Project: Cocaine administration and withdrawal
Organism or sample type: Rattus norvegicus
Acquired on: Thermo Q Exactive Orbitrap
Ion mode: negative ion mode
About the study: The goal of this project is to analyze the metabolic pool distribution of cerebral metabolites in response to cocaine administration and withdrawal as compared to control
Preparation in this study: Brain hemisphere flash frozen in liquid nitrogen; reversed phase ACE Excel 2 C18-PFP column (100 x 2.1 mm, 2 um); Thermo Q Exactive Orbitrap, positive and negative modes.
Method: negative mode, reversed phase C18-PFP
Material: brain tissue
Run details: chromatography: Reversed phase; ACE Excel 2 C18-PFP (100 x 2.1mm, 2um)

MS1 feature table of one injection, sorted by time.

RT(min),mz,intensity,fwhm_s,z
1.43,438.0,5.8e4,2,1
1.43,243.0,1.2e6,2,1
1.43,486.9,5.9e5,2,1
1.43,111.0,5.1e5,2,-
1.43,587.9,9.5e4,2,-
1.43,344.1,8.7e4,2,1
1.43,393.1,6.3e4,2,1
1.44,133.0,7.6e5,2,1
1.44,377.0,6.8e4,2,1
1.45,130.0,1.2e6,2,1
1.45,179.1,7.8e4,2,1
1.45,553.9,5.6e4,2,1
1.45,462.1,1.0e5,3,1
1.45,310.0,9.0e4,2,1
1.47,218.1,1.8e6,2,1
1.47,437.0,4.4e5,2,1
1.47,257.1,7.6e4,2,1
1.47,232.0,6.9e4,2,1
1.47,476.0,6.6e4,2,1
1.49,204.0,9.7e4,2,1
1.49,384.2,7.3e4,2,1
1.50,247.1,8.3e4,2,1
1.51,443.3,2.2e5,2,1
1.53,314.2,7.0e4,2,1
1.54,216.0,5.6e4,2,1
1.56,405.1,2.1e5,2,1
1.56,673.1,1.2e5,1,1
1.57,267.1,2.6e6,2,1
1.57,535.0,3.7e5,2,1
1.57,802.9,2.5e5,2,1
1.57,275.1,1.6e5,2,1
1.60,283.1,2.3e5,2,1
1.60,380.2,1.3e5,2,1
1.62,282.1,8.1e5,2,-
1.62,412.2,8.9e4,2,1
1.62,565.1,7.9e4,2,1
1.62,847.9,5.4e4,3,1
1.63,203.0,7.9e4,2,1
1.67,344.0,5.7e4,2,1
1.67,274.1,7.1e4,2,1
1.68,210.0,1.2e5,2,1
1.70,176.0,5.5e4,3,1
1.72,369.2,1.4e5,2,1
1.72,314.0,9.6e4,2,1
1.77,416.1,8.2e4,2,1
1.78,208.1,5.6e4,2,1
1.78,426.2,5.6e4,2,1
1.81,369.2,1.7e5,2,1
1.81,585.0,5.5e5,2,1
1.81,292.1,5.4e5,2,1
1.81,207.1,7.8e4,2,-
1.81,584.4,7.7e4,3,-
1.81,900.0,7.1e4,2,1
1.83,281.1,6.4e4,2,1
1.85,233.0,3.2e5,2,1
1.86,296.1,1.4e5,2,1
1.86,364.2,8.5e4,2,1
1.92,220.0,1.1e5,2,1
1.93,172.1,9.9e5,2,1
1.93,249.0,9.6e4,2,1
1.94,188.0,4.6e5,2,1
1.94,171.3,1.1e5,2,-
1.94,549.2,7.1e4,2,1
1.95,368.2,6.1e4,2,-
1.96,164.0,1.8e6,2,1
1.96,683.1,6.3e4,2,1
1.96,516.3,6.0e4,3,1
1.97,274.0,2.1e5,2,1
1.97,434.1,8.2e4,2,1
1.98,217.0,6.4e4,2,-
2.03,345.1,8.6e4,2,1
2.07,258.0,1.8e5,2,1
2.07,235.1,7.9e4,2,1
2.08,518.2,1.7e5,2,1
2.12,188.0,5.5e5,2,1
2.12,326.1,2.7e5,2,1
2.12,514.9,1.4e5,2,1
2.12,144.0,1.1e5,2,1
2.12,653.0,5.9e4,2,1
2.13,165.1,7.2e4,2,1
2.16,713.0,7.4e5,2,1
2.16,712.3,1.1e5,2,-
2.16,683.0,8.6e4,3,1
2.17,356.2,1.7e6,2,1
2.17,564.9,4.6e5,2,1
2.17,721.9,1.9e5,2,1
2.17,564.3,1.3e5,1,-
2.17,208.1,3.1e6,2,1
2.17,648.4,1.1e5,2,1
2.17,395.3,5.9e4,2,1
2.18,417.1,7.6e5,2,1
2.18,365.1,4.7e5,2,1
2.18,207.2,3.4e5,1,-
2.18,416.2,2.8e5,2,-
2.18,573.9,2.2e5,2,1
2.18,560.9,7.2e4,2,1
2.18,439.3,5.9e4,2,1
2.18,647.4,5.8e4,2,-
2.19,413.0,1.5e5,2,1
2.19,569.9,5.7e4,2,1
2.19,412.1,2.7e5,2,-
2.19,272.1,1.2e5,2,1
2.19,411.3,6.5e4,2,-
2.19,500.4,6.3e4,2,1
2.19,638.3,6.1e4,2,-
2.19,568.8,5.7e4,2,-
2.20,203.1,2.9e6,2,1
2.20,407.0,9.1e5,2,1
2.20,544.1,1.3e5,2,1
2.21,633.3,1.8e5,2,1
2.21,429.2,9.1e4,3,1
2.21,427.2,5.9e4,3,1
2.21,241.1,1.1e5,2,1
2.21,222.1,7.2e4,2,1
2.25,356.2,1.4e5,2,1
2.28,249.1,2.0e5,2,1
2.30,176.0,5.7e4,2,1
2.32,194.0,2.8e5,2,1
2.41,444.1,5.8e4,2,1
2.45,231.1,1.1e5,2,1
2.46,261.1,1.1e5,2,1
2.54,202.1,1.5e5,4,1
2.61,414.2,1.8e5,4,1
2.65,389.2,3.6e5,2,1
2.68,225.2,6.2e4,21,1
2.69,422.1,6.8e4,7,1
2.70,236.1,1.5e5,2,1
2.73,446.1,8.1e4,2,1
2.74,414.1,2.2e5,2,1
2.74,814.9,5.5e4,2,1
2.76,186.9,1.2e5,2,1
2.78,400.1,3.5e5,2,1
2.78,800.9,6.7e4,2,1
2.83,739.1,1.6e5,2,1
2.91,198.1,5.3e6,2,1
2.91,396.8,8.7e5,2,1
2.91,398.8,5.2e5,2,1
2.91,419.1,9.0e4,2,1
2.91,818.9,8.6e4,2,1
2.91,620.2,7.0e4,2,1
2.91,421.2,6.6e4,2,1
2.91,823.0,6.5e4,3,-
2.91,618.1,6.3e4,2,-
2.92,200.0,1.6e6,2,1
2.92,396.2,1.2e5,2,-
2.92,821.0,1.1e5,2,1
2.92,922.8,5.9e4,3,1
2.93,736.0,1.3e5,2,-
2.93,444.0,1.0e5,2,1
2.93,371.2,1.0e5,2,1
2.93,738.1,5.4e4,2,1
2.94,360.1,5.9e5,4,1
2.94,245.0,4.1e5,2,1
2.94,783.4,2.5e5,2,1
2.94,362.1,1.9e5,4,1
2.94,606.0,1.6e5,2,1
2.94,491.0,8.7e4,2,1
2.94,537.1,6.2e4,2,1
2.94,720.9,2.2e5,3,1
2.94,607.9,6.0e4,2,-
2.95,723.0,1.4e5,4,1
3.01,735.8,5.5e4,2,1
3.02,255.1,8.0e5,2,1
3.02,751.0,2.4e5,2,1
3.02,375.1,6.3e4,2,1
3.09,265.1,1.2e5,2,1
3.13,226.0,1.2e5,2,1
3.14,484.8,1.5e5,2,-
3.14,509.0,9.0e4,2,1
3.15,242.0,1.0e6,2,1
3.15,244.0,9.8e5,2,1
3.15,486.8,2.8e5,2,1
3.15,488.7,1.4e5,2,1
3.15,486.1,1.1e5,3,-
3.15,528.3,1.3e5,2,1
3.23,946.5,6.5e4,2,1
3.28,337.1,7.4e4,2,1
3.40,935.2,6.1e4,3,1
3.46,895.1,6.2e5,2,1
3.46,596.6,8.9e4,2,1
3.46,937.4,8.4e4,2,-
3.46,952.2,7.2e4,2,-
3.46,866.6,6.0e4,2,1
3.47,936.9,6.1e4,3,-
3.53,723.3,2.2e5,2,1
3.53,578.5,6.5e4,2,-
3.53,965.0,6.2e4,2,1
3.54,774.2,1.4e5,2,-
3.54,619.1,7.0e4,2,1
3.62,451.4,1.5e5,2,1
3.62,513.0,9.2e4,3,1
3.68,915.7,6.9e4,3,1
3.72,726.7,7.6e4,2,1
3.76,997.8,8.4e4,3,1
3.80,973.8,6.1e4,2,1
3.82,614.9,7.0e4,2,-
3.82,869.5,5.6e4,2,1
3.83,457.2,5.8e4,2,1
3.84,665.8,6.6e4,2,1
3.91,796.0,5.8e4,3,-
